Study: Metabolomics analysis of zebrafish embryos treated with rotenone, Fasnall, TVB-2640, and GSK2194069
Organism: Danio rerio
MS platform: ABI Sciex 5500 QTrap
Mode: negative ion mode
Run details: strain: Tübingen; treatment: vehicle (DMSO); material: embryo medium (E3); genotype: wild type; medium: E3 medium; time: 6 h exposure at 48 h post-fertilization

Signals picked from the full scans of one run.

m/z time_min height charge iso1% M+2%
269.249 0.91 7.3e2 - - -
255.230 1.32 1.6e4 - - -
227.202 1.32 2.2e3 - - -
269.249 1.34 2.4e3 - - -
253.217 1.37 3.6e3 - - -
143.108 1.47 3.4e4 - - -
253.217 1.96 4.6e2 - - -
88.052 2.47 1.2e4 - - -
227.202 2.47 1.7e3 - - -
73.030 2.66 3.7e4 - - -
62.033 2.98 1.9e6 - - -
87.009 3.04 6.5e4 - - -
71.014 3.04 7.7e2 - - -
59.014 3.14 5.3e5 - - -
59.015 3.34 6.6e4 - - -
44.998 3.60 1.4e6 - - -
120.012 4.93 1.1e4 - - -
78.960 5.32 1.8e2 - - -
120.012 5.49 2.7e4 - - -
78.960 5.73 2.4e2 - - -
87.009 5.89 1.1e3 - - -
102.056 6.09 2.3e3 - - -
128.035 6.11 1.2e2 - - -
78.960 6.34 1.2e2 - - -
120.012 6.37 1.9e4 - - -
88.040 6.45 1.5e3 - - -
120.012 6.68 1.2e4 - - -
99.009 6.82 1.7e3 - - -
88.040 6.85 1.3e3 - - -
78.960 6.99 2.9e2 - - -
120.012 7.14 7.5e3 - - -
74.007 7.14 1.7e2 - - -
88.040 7.27 7.6e2 - - -
71.014 7.33 2.4e3 - - -
115.004 7.39 1.1e4 - - -
71.014 7.54 2.2e3 - - -
73.033 8.14 5.5e3 - - -
173.009 8.16 3.4e3 - - -
111.009 8.19 3.1e4 - - -
111.009 8.43 5.7e4 - - -
87.009 10.74 1.5e3 - - -
